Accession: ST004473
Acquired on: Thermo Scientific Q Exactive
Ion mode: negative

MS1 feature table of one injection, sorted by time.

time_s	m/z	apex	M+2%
308	106.041	2.4e5	-
313	171.103	9.2e5	-
318	106.041	2.9e5	-
334	199.098	2.7e5	-
355	514.285	3.2e5	-
376	206.040	4.5e5	-
379	150.056	8.0e5	-
379	782.341	2.8e5	-
383	204.043	1.3e6	-
385	443.991	4.1e5	-
387	514.661	2.2e5	-
389	765.339	2.5e5	-
390	659.998	2.5e5	-
390	837.507	2.2e5	-
391	552.660	4.4e5	-
392	839.338	3.4e5	-
395	694.002	6.1e5	-
397	481.323	3.8e5	-
397	518.655	2.6e5	-
398	98.949	4.2e5	-
400	838.672	4.2e5	-
400	496.994	4.8e5	-
400	481.989	3.4e5	-
401	606.994	2.5e5	-
403	730.003	2.8e5	-
403	836.010	4.8e5	-
403	766.005	2.3e5	-
404	516.658	5.5e5	-
404	944.012	2.4e5	-
406	766.670	2.5e5	-
406	587.995	2.3e5	-
407	785.004	4.3e5	-
407	410.652	2.5e5	-
407	428.320	5.3e5	-
407	692.670	2.8e5	-
408	425.657	2.5e5	-
408	550.663	2.7e5	-
408	429.651	2.4e5	-
409	837.341	4.3e5	-
409	409.321	3.1e5	-
409	498.991	9.9e5	-
409	802.671	2.7e5	-
410	605.663	2.4e5	-
411	463.655	3.5e5	-
411	241.031	2.5e5	-
412	208.986	3.8e5	-
413	476.279	1.3e6	-
413	478.295	8.5e5	-
413	164.840	6.2e5	-
413	528.309	5.9e5	-
413	582.378	5.2e5	-
413	526.295	4.6e5	-
413	508.341	4.6e5	-
413	568.268	4.0e5	-
413	488.248	3.9e5	-
413	528.285	3.6e5	-
413	504.310	3.5e5	-
413	515.288	3.5e5	-
413	525.303	3.1e5	-
413	626.348	2.9e5	-
413	516.288	2.8e5	-
413	605.324	2.8e5	-
413	498.263	2.5e5	-
413	643.290	2.5e5	-
413	552.286	2.3e5	-
413	544.318	5.4e5	40
413	231.087	5.1e5	-
413	933.534	2.8e5	-
413	166.835	2.6e5	-
413	576.287	2.5e5	-
413	620.337	2.3e5	-
413	410.201	2.3e5	-
413	481.237	2.2e5	-
413	544.268	2.5e5	-
413	313.239	2.3e5	-
413	409.236	2.3e5	-
413	524.299	1.3e6	-
413	192.067	7.3e5	-
413	496.268	5.8e5	-
413	296.617	2.6e5	-
414	514.285	1.2e6	-
414	571.289	6.6e5	-
414	462.287	2.6e5	-
414	229.108	2.5e5	-
414	601.327	2.3e5	-
414	459.994	2.4e5	-
415	97.066	3.3e5	-
415	70.964	2.3e5	-
415	386.480	2.2e5	-
415	304.979	3.2e5	-
415	496.328	3.0e5	-
415	299.223	2.8e5	-
415	412.982	2.8e5	-
415	588.661	2.3e5	-
415	392.319	2.2e5	-
415	551.994	4.8e5	-
415	465.985	4.7e5	-
415	231.078	4.2e5	-
415	178.051	3.4e5	-
415	543.493	3.1e5	-
415	519.987	3.1e5	-
415	542.494	3.1e5	-
415	70.927	2.2e5	-
416	488.493	6.9e5	-
416	275.481	5.5e5	-
416	70.965	2.6e5	-
416	385.482	4.7e5	-
416	461.658	2.4e5	-
416	72.963	2.2e5	-
416	384.483	7.5e5	-
416	411.318	2.2e5	-
417	276.480	5.0e5	-
417	514.994	3.5e5	-
417	405.992	3.4e5	-
417	439.484	3.0e5	-
417	464.321	2.8e5	-
417	436.488	8.8e5	-
417	694.667	6.4e5	-
417	445.322	5.8e5	-
417	352.989	4.9e5	-
417	696.665	4.7e5	-
417	300.985	4.0e5	-
417	839.005	3.6e5	-
417	642.330	3.0e5	-
417	479.991	3.9e5	-
417	641.664	3.1e5	-
417	658.666	3.0e5	-
417	70.927	2.8e5	-
417	785.668	2.7e5	-
417	72.923	2.5e5	-
417	246.992	2.5e5	-
417	787.001	2.4e5	-
417	172.098	2.4e5	-
417	500.988	4.6e5	-
417	428.985	4.5e5	-
417	697.331	3.2e5	-
417	544.491	3.2e5	-
417	623.996	3.1e5	-
417	801.339	2.8e5	-
417	660.663	2.3e5	-
417	604.997	2.3e5	-
417	569.994	2.3e5	-
418	106.923	1.8e6	-
418	499.657	9.4e5	-
418	437.487	7.5e5	-
418	517.324	4.8e5	-
418	446.653	4.3e5	-
418	277.478	3.4e5	-
418	462.324	3.0e5	-
418	835.343	2.7e5	-
418	568.996	2.7e5	-
418	595.497	2.3e5	-
418	658.001	2.2e5	-
418	383.485	1.1e6	-
418	515.993	1.1e6	-
418	461.991	9.8e5	-
418	489.491	8.8e5	-
418	381.488	8.5e5	-
418	435.489	7.4e5	-
418	302.982	7.1e5	-
418	497.660	6.8e5	-
418	426.988	6.4e5	-
418	434.491	5.3e5	-
418	438.485	5.3e5	-
418	553.325	4.8e5	-
418	693.336	4.6e5	-
418	285.208	4.4e5	-
418	326.488	3.1e5	-
418	408.655	2.7e5	-
418	307.974	2.4e5	-
418	541.496	2.3e5	-
418	443.325	2.2e5	-
418	382.486	1.2e6	-
418	252.974	5.9e5	-
418	427.654	5.6e5	-
418	466.984	5.5e5	-
418	444.656	5.3e5	-
418	695.999	5.1e5	-
418	513.996	4.6e5	-
418	784.337	4.4e5	-
418	380.489	4.3e5	-
418	480.657	3.8e5	-
418	640.999	3.4e5	-
418	406.991	3.2e5	-
418	481.324	3.0e5	-
418	458.996	2.9e5	-
418	606.330	2.6e5	-
418	621.999	2.4e5	-
418	570.993	2.3e5	-
418	622.998	2.3e5	-
418	360.977	2.2e5	-
419	460.993	1.3e6	-
419	490.490	9.3e5	-
419	517.990	8.4e5	-
419	551.328	4.5e5	-
419	487.494	4.5e5	-
419	840.004	4.2e5	-
419	492.487	3.8e5	-
419	482.654	3.2e5	-
419	597.495	2.7e5	-
419	730.668	2.3e5	-
419	321.238	2.3e5	-
419	840.669	2.2e5	-
419	305.977	9.1e5	-
419	500.322	6.7e5	-
419	332.479	6.3e5	-
419	110.917	6.1e5	-
419	146.967	5.3e5	-
419	274.483	3.9e5	-
419	836.676	3.8e5	-
419	199.970	1.3e6	-
419	91.967	1.2e6	-
419	127.943	1.2e6	-
419	103.023	5.5e5	-
419	127.017	3.8e5	-
419	515.327	3.6e5	-
420	299.986	1.4e6	-
420	159.025	4.9e5	-
420	164.012	2.9e5	-
420	640.333	2.2e5	-
420	246.982	1.7e6	-
420	408.988	9.5e5	-
420	353.988	8.6e5	-
420	695.333	5.8e5	-
420	413.981	3.1e5	-
420	596.496	2.7e5	-
420	767.335	2.6e5	-
420	677.000	2.5e5	-
420	732.000	2.4e5	-
420	464.987	1.6e6	-
420	407.990	1.3e6	-
420	327.486	1.2e6	-
420	463.988	1.1e6	-
420	498.325	1.0e6	-
420	358.980	9.8e5	-
420	445.988	5.5e5	-
420	516.991	4.9e5	-
420	783.006	3.7e5	-
420	783.672	3.2e5	-
420	659.332	3.2e5	-
420	501.654	2.8e5	-
420	800.674	2.5e5	-
421	357.982	1.3e6	-
421	331.480	1.3e6	-
421	426.323	4.0e5	-
421	553.991	3.1e5	-
421	479.326	2.6e5	-
421	105.019	2.3e5	-
421	447.319	2.8e5	-
421	178.950	2.4e5	-
421	491.488	7.4e5	-
421	838.006	6.8e5	-
421	802.005	3.0e5	-
421	433.492	2.5e5	-
421	122.045	2.4e5	-
421	598.493	2.4e5	-
421	176.953	2.2e5	-
422	359.979	3.0e5	-
422	803.337	2.7e5	-
422	146.028	2.5e5	-
422	158.082	7.5e5	-
422	147.049	3.5e5	-
422	319.241	7.2e5	-
422	464.302	4.8e5	-
422	291.210	4.7e5	-
422	94.991	2.3e5	-
422	131.035	1.1e6	-
422	144.030	8.6e5	-
422	203.042	5.9e5	-
422	146.046	3.3e5	-
422	139.043	3.2e5	-
423	159.086	8.2e5	-
423	102.020	4.2e5	-
423	145.070	4.5e5	-
423	193.070	2.9e5	-
423	137.001	3.3e5	-
423	223.038	2.8e5	-
424	129.039	3.0e5	-
424	90.011	2.5e5	-
425	159.066	8.0e5	-
425	208.061	4.2e5	-
426	144.067	4.8e5	-
426	102.020	3.1e5	-
426	100.040	2.8e5	-
426	88.004	8.8e5	-
426	77.015	1.1e6	-
426	144.870	9.0e5	-
426	216.981	7.2e5	-
426	198.954	5.1e5	-
426	108.902	3.1e5	-
427	201.077	3.7e5	-
427	74.024	2.7e5	-
427	317.162	6.2e5	-
427	130.889	4.4e5	-
427	117.056	3.4e5	-
427	157.050	3.3e5	-
427	252.942	3.2e5	-
427	148.864	3.0e5	-
427	96.922	8.9e5	-
427	146.867	8.5e5	-
427	330.919	4.8e5	48
428	87.009	1.6e6	-
428	208.935	9.1e5	-
428	127.040	6.6e5	-
428	187.098	4.9e5	-
428	130.957	8.1e5	-
428	99.009	5.5e5	-
428	227.093	3.9e5	-
428	74.024	3.2e5	-
428	220.971	2.6e5	-
428	169.070	5.0e5	-
428	210.932	4.0e5	-
428	166.835	3.7e5	-
428	175.025	2.8e5	-
428	203.056	2.6e5	-
428	112.040	2.5e5	-
428	138.056	2.4e5	-
429	204.043	1.3e6	32
429	164.840	9.6e5	-
429	155.911	4.9e5	-
429	74.024	3.5e5	-
429	137.024	3.2e5	-
429	162.842	1.2e6	-
429	150.056	9.3e5	-
429	90.019	6.3e5	-
429	168.914	2.5e5	-
429	256.040	6.1e5	-
429	247.082	5.6e5	-
429	217.072	3.9e5	-
429	263.097	2.6e5	-
429	257.103	2.6e5	-
430	167.066	5.6e5	-
430	157.908	4.0e5	-
430	118.969	7.8e5	-
430	98.025	7.5e5	-
430	319.140	3.1e5	-
430	259.119	2.7e5	-
430	243.062	1.7e6	-
430	191.020	8.5e5	-
430	166.051	3.4e5	-
430	327.993	2.6e5	-
430	152.884	2.6e5	-
430	150.887	2.4e5	-
431	235.072	7.6e5	-
431	261.055	7.0e5	-
431	192.959	6.8e5	-
431	224.068	4.9e5	-
431	91.031	3.6e5	-
431	293.014	2.4e5	-
431	243.124	2.3e5	-
431	185.082	2.2e5	-
431	94.965	6.3e5	-
431	128.999	2.3e5	-
431	96.962	2.2e5	-
431	214.072	8.1e5	-
431	273.067	7.3e5	-
431	309.043	6.8e5	-
431	167.989	2.8e5	-
432	215.056	8.1e5	-
432	322.077	5.0e5	-
432	171.103	4.3e5	-
432	132.954	3.4e5	-
432	311.040	2.8e5	-
432	106.041	2.4e5	-
432	119.947	7.4e5	-
432	105.038	5.0e5	-
432	102.018	5.0e5	-
432	173.004	4.2e5	-
432	121.944	3.0e5	-
432	339.123	2.2e5	-
432	105.989	1.8e6	-
432	85.029	9.3e5	-
432	101.026	4.7e5	-
432	250.049	2.6e5	-
432	116.018	2.4e5	-
433	182.930	8.5e5	43
433	97.029	8.0e5	-
433	194.046	4.1e5	-
433	228.009	3.7e5	-
433	192.030	3.5e5	-
433	111.009	3.2e5	-
433	161.045	3.0e5	-
433	195.006	2.8e5	-
433	142.051	2.3e5	-
433	226.012	1.1e6	-
433	258.055	8.5e5	-
433	257.176	8.2e5	-
433	187.061	5.7e5	-
433	173.009	5.6e5	-
433	218.034	2.8e5	-
433	243.087	2.5e5	-
433	234.048	3.8e5	-
433	225.017	2.8e5	-
433	245.067	2.3e5	-
433	221.034	1.1e6	-
433	294.032	6.1e5	-
433	101.061	6.0e5	-
433	366.142	5.5e5	-
433	219.087	5.3e5	-
433	175.061	3.2e5	-
